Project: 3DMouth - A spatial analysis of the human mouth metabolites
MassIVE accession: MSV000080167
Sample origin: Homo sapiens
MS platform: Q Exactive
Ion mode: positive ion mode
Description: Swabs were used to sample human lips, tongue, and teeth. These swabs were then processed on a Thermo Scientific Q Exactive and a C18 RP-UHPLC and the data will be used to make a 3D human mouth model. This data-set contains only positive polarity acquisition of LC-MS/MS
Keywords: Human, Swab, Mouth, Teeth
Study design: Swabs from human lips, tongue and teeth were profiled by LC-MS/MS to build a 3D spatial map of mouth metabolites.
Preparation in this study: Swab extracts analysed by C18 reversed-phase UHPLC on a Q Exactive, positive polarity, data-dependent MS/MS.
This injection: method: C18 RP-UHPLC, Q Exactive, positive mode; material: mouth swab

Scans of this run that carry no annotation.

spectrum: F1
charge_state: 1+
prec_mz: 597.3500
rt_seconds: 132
msms:
  - [158.1175, 999]
  - [114.0916, 369]
  - [597.3492, 302]
  - [219.0762, 268]
  - [237.0868, 196]
  - [353.1702, 195]
  - [159.1210, 82]
  - [277.1176, 77]
  - [245.1858, 69]
  - [193.0972, 53]
  - [193.0607, 52]
  - [354.1739, 43]
  - [175.0502, 34]
  - [220.0800, 31]
  - [115.0948, 26]
  - [238.0906, 23]

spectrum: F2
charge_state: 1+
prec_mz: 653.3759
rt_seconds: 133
msms:
  - [158.1176, 999]
  - [114.0916, 411]
  - [175.0865, 309]
  - [653.3748, 252]
  - [159.1210, 85]
  - [155.0700, 65]
  - [193.0970, 53]
  - [409.1961, 50]
  - [173.0811, 38]
  - [176.0902, 33]
  - [115.0951, 29]
  - [303.1332, 29]
  - [219.1125, 28]
  - [111.0445, 27]

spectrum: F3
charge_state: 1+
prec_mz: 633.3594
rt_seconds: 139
msms:
  - [158.1176, 999]
  - [114.0916, 397]
  - [633.3590, 332]
  - [155.0702, 268]
  - [389.1804, 119]
  - [173.0809, 100]
  - [159.1210, 93]
  - [217.1067, 46]
  - [111.0444, 35]
  - [390.1832, 28]
  - [156.0739, 26]
  - [115.0951, 25]

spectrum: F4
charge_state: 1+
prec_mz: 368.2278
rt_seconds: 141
msms:
  - [217.1070, 999]
  - [173.0809, 249]
  - [114.0916, 249]
  - [155.0702, 189]
  - [158.1176, 183]
  - [218.1106, 129]
  - [239.0889, 127]
  - [123.0918, 126]
  - [151.0866, 106]
  - [111.0444, 96]
  - [261.1336, 80]
  - [323.1706, 55]
  - [199.0971, 49]
  - [348.1315, 46]
  - [149.0709, 44]
  - [347.1343, 37]
  - [368.2330, 33]
  - [217.0778, 33]
  - [129.0560, 31]
  - [174.0865, 28]
  - [89.0611, 28]
  - [115.0964, 27]

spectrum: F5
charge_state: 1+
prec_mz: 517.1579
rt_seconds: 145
msms:
  - [301.0593, 999]
  - [319.0698, 318]
  - [302.0626, 142]
  - [320.0730, 51]
  - [273.0644, 32]
  - [229.0380, 24]
  - [163.0277, 22]

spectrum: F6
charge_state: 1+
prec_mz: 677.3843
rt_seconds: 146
msms:
  - [158.1176, 999]
  - [114.0916, 400]
  - [155.0703, 341]
  - [677.3851, 284]
  - [159.1210, 96]
  - [433.2067, 82]
  - [173.0809, 75]
  - [217.1069, 48]
  - [111.0444, 47]
  - [156.0737, 30]
  - [115.0950, 28]
  - [389.1803, 23]
  - [434.2101, 22]

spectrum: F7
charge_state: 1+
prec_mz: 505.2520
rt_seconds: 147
msms:
  - [239.0889, 999]
  - [289.1519, 232]
  - [240.0922, 127]
  - [158.1176, 86]
  - [290.1552, 47]
  - [309.0410, 42]
  - [145.0736, 42]
  - [114.0917, 32]
  - [155.0703, 24]
  - [291.0303, 22]
  - [123.0918, 21]

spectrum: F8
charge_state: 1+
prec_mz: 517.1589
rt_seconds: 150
msms:
  - [301.0593, 999]
  - [319.0698, 328]
  - [302.0624, 130]
  - [320.0742, 52]
  - [114.0917, 41]
  - [273.0692, 40]
  - [158.1177, 29]
  - [229.0418, 25]

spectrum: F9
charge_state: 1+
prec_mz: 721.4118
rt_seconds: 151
msms:
  - [158.1175, 999]
  - [114.0916, 398]
  - [155.0702, 289]
  - [721.4110, 216]
  - [159.1209, 85]
  - [173.0808, 82]
  - [217.1069, 50]
  - [111.0443, 47]
  - [477.2330, 36]
  - [156.0736, 26]
  - [115.0949, 26]
  - [389.1803, 21]

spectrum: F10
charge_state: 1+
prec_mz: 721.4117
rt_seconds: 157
msms:
  - [158.1175, 999]
  - [114.0916, 398]
  - [155.0702, 288]
  - [721.4111, 220]
  - [159.1211, 84]
  - [173.0808, 78]
  - [111.0444, 47]
  - [217.1069, 46]
  - [477.2326, 35]
  - [115.0949, 27]
  - [156.0738, 26]
  - [389.1803, 22]

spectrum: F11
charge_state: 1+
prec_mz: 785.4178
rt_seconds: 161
msms:
  - [158.1176, 999]
  - [114.0916, 407]
  - [785.4173, 243]
  - [155.0702, 163]
  - [219.0763, 151]
  - [159.1212, 80]
  - [173.0810, 67]
  - [261.1331, 44]
  - [217.1071, 40]
  - [111.0444, 33]
  - [325.1392, 30]
  - [115.0949, 25]

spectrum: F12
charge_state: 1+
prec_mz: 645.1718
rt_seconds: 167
msms:
  - [191.0226, 999]
  - [365.0654, 952]
  - [163.0277, 708]
  - [209.0331, 178]
  - [158.1175, 175]
  - [181.0383, 172]
  - [383.0760, 169]
  - [366.0684, 163]
  - [119.0018, 81]
  - [145.0169, 69]
  - [114.0916, 68]
  - [192.0260, 62]
  - [155.0701, 53]
  - [384.0793, 32]
  - [164.0311, 30]
  - [100.9913, 29]
  - [84.9601, 28]
  - [137.0120, 27]

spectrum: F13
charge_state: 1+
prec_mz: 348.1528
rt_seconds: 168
msms:
  - [348.1532, 999]
  - [232.0691, 429]
  - [188.0794, 217]
  - [217.1069, 102]
  - [114.0916, 80]
  - [175.0452, 59]
  - [233.0723, 51]
  - [155.0702, 47]
  - [173.0809, 46]
  - [158.1178, 39]
  - [333.1541, 38]
  - [214.0585, 37]
  - [111.0444, 29]
  - [331.1259, 28]
  - [157.0835, 27]
  - [123.0918, 26]
  - [89.0601, 21]
  - [189.0831, 19]
  - [193.0964, 15]
  - [219.0757, 14]
  - [149.0705, 13]
  - [129.0541, 11]

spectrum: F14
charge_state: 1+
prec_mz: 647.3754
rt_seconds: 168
msms:
  - [158.1176, 999]
  - [114.0916, 422]
  - [155.0702, 388]
  - [647.3745, 259]
  - [403.1958, 97]
  - [159.1211, 95]
  - [191.0226, 80]
  - [187.0964, 75]
  - [163.0277, 63]
  - [367.0700, 59]
  - [111.0443, 47]
  - [366.0682, 46]
  - [365.0657, 41]
  - [369.0573, 39]
  - [195.0156, 39]
  - [156.0737, 31]
  - [115.0950, 25]
  - [369.1367, 23]
  - [167.0209, 23]
  - [192.0262, 22]
  - [129.0546, 21]

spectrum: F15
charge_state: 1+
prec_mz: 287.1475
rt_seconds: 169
msms:
  - [287.1476, 999]
  - [214.0586, 986]
  - [158.1176, 413]
  - [114.0916, 214]
  - [215.0619, 123]
  - [206.1652, 89]
  - [124.0871, 73]

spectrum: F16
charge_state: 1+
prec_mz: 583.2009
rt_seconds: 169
msms:
  - [303.0948, 999]
  - [304.0981, 172]
  - [193.0972, 27]

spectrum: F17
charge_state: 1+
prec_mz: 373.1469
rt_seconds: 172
msms:
  - [373.1466, 999]
  - [114.0916, 139]
  - [158.1175, 123]
  - [123.0919, 25]
  - [155.0701, 24]
  - [149.0709, 22]
  - [193.0999, 17]
  - [111.0443, 16]
  - [219.0765, 15]
  - [83.0497, 10]
  - [129.0546, 8]
  - [173.0830, 8]
  - [245.1862, 8]
  - [159.1228, 7]
  - [115.0962, 6]
  - [142.1245, 6]
  - [167.1202, 6]
  - [286.1696, 5]

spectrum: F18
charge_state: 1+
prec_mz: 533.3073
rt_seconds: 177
msms:
  - [193.0972, 999]
  - [103.0758, 915]
  - [89.0602, 598]
  - [133.0860, 443]
  - [147.1016, 333]
  - [533.3073, 216]
  - [385.2430, 142]
  - [149.0710, 127]
  - [177.1121, 121]
  - [194.1006, 102]
  - [175.0865, 61]
  - [104.0790, 59]
  - [87.0446, 39]
  - [386.2467, 34]
  - [148.1049, 32]
  - [158.1175, 31]
  - [107.0706, 31]
  - [219.0765, 31]
  - [134.0899, 27]
  - [90.0634, 26]
  - [114.0916, 24]
  - [121.0765, 24]

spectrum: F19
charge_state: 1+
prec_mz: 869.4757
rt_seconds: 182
msms:
  - [158.1176, 999]
  - [114.0917, 420]
  - [869.4747, 151]
  - [175.0867, 121]
  - [155.0702, 107]
  - [159.1210, 74]
  - [173.0810, 48]
  - [193.0972, 42]
  - [391.1869, 42]
  - [111.0444, 32]
  - [625.2976, 25]
  - [115.0951, 25]
  - [217.1071, 24]
  - [519.2316, 20]

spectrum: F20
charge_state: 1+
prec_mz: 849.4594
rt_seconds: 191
msms:
  - [158.1176, 999]
  - [114.0916, 399]
  - [155.0703, 270]
  - [849.4583, 159]
  - [173.0809, 113]
  - [159.1210, 82]
  - [217.1069, 63]
  - [111.0443, 50]
  - [115.0948, 28]
  - [156.0737, 22]
  - [83.0497, 21]
  - [605.2772, 21]

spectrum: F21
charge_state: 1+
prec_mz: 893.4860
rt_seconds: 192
msms:
  - [158.1176, 999]
  - [114.0916, 407]
  - [155.0702, 312]
  - [893.4849, 134]
  - [159.1209, 79]
  - [173.0808, 72]
  - [217.1070, 67]
  - [111.0443, 49]
  - [649.3050, 25]
  - [156.0734, 22]

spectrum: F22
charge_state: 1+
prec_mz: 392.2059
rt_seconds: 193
msms:
  - [149.0233, 999]
  - [392.2053, 986]
  - [319.1162, 785]
  - [155.0702, 518]
  - [173.0808, 274]
  - [150.0267, 170]
  - [320.1191, 166]
  - [217.1068, 124]
  - [111.0443, 116]
  - [261.1329, 103]
  - [167.0338, 95]
  - [89.0601, 87]
  - [114.0916, 65]
  - [83.0497, 59]
  - [129.0547, 54]
  - [156.0735, 39]
  - [270.1214, 37]
  - [149.0704, 36]
  - [158.1174, 36]
  - [133.0859, 34]
  - [305.1592, 30]
  - [137.0597, 28]

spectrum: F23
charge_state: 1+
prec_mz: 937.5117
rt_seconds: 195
msms:
  - [158.1176, 999]
  - [114.0916, 409]
  - [155.0703, 309]
  - [937.5114, 109]
  - [159.1210, 79]
  - [173.0809, 73]
  - [111.0443, 58]
  - [217.1069, 47]
  - [156.0737, 26]
  - [115.0949, 22]
  - [83.0497, 21]

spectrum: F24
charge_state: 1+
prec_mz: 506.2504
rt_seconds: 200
msms:
  - [123.0919, 999]
  - [167.1179, 610]
  - [149.0710, 268]
  - [193.0973, 144]
  - [315.1836, 116]
  - [314.1610, 111]
  - [271.1554, 108]
  - [124.0954, 79]
  - [158.1177, 79]
  - [122.0842, 74]
  - [378.0922, 71]
  - [168.1215, 66]
  - [149.1094, 66]
  - [166.0975, 62]
  - [179.0027, 62]
  - [341.1620, 60]
  - [114.0916, 59]
  - [175.0865, 56]
  - [377.0894, 53]
  - [289.0362, 52]
  - [271.0267, 51]
  - [290.0390, 50]

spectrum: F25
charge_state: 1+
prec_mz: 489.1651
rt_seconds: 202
msms:
  - [251.0800, 999]
  - [489.1646, 820]
  - [273.0643, 368]
  - [361.1168, 351]
  - [163.0276, 312]
  - [158.1176, 149]
  - [114.0916, 116]
  - [291.0750, 103]
  - [252.0834, 93]
  - [155.0703, 91]
  - [255.0538, 77]
  - [149.0710, 70]
  - [181.0379, 60]
  - [123.0918, 60]
  - [103.0757, 59]
  - [362.1199, 59]
  - [167.1181, 57]
  - [274.0678, 50]
  - [317.0904, 47]
  - [207.0539, 41]
  - [89.0602, 40]
  - [145.0170, 39]

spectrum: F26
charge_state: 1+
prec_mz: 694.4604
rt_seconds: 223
msms:
  - [103.0758, 999]
  - [147.1016, 448]
  - [219.0764, 175]
  - [89.0602, 144]
  - [133.0860, 86]
  - [104.0791, 58]
  - [148.1049, 40]
  - [117.0912, 34]
  - [87.0446, 31]
  - [191.1276, 30]
  - [177.1124, 26]
  - [220.0797, 21]
  - [114.0917, 21]

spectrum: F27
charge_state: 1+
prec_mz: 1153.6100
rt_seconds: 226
msms:
  - [158.1176, 999]
  - [114.0916, 398]
  - [155.0703, 319]
  - [159.1210, 71]
  - [173.0808, 69]
  - [111.0444, 55]
  - [217.1069, 37]
  - [1153.6108, 37]
  - [83.0497, 25]
  - [156.0737, 25]
  - [115.0950, 22]

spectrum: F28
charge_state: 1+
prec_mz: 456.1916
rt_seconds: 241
msms:
  - [456.1917, 999]
  - [149.0710, 9]

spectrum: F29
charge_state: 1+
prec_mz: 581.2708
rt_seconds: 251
msms:
  - [155.0702, 999]
  - [259.1075, 845]
  - [111.0443, 286]
  - [231.1126, 281]
  - [173.0808, 252]
  - [193.0971, 204]
  - [217.1070, 178]
  - [303.1336, 175]
  - [581.2699, 158]
  - [260.1107, 156]
  - [213.1021, 140]
  - [149.0709, 129]
  - [175.0502, 117]
  - [83.0497, 98]
  - [156.0735, 93]
  - [365.1700, 86]
  - [241.0968, 84]
  - [433.2065, 81]
  - [475.2061, 68]
  - [129.0547, 61]
  - [261.1341, 55]
  - [215.1178, 51]

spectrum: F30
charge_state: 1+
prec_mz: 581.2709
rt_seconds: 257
msms:
  - [155.0702, 999]
  - [259.1076, 680]
  - [173.0809, 264]
  - [111.0443, 242]
  - [581.2696, 207]
  - [193.0971, 205]
  - [231.1126, 185]
  - [217.1071, 185]
  - [149.0710, 183]
  - [303.1338, 157]
  - [260.1108, 138]
  - [156.0736, 93]
  - [365.1703, 88]
  - [241.0969, 87]
  - [433.2065, 86]
  - [475.2057, 82]
  - [83.0498, 80]
  - [129.0548, 78]
  - [213.1020, 78]
  - [342.1154, 62]
  - [175.0501, 62]
  - [261.1342, 56]
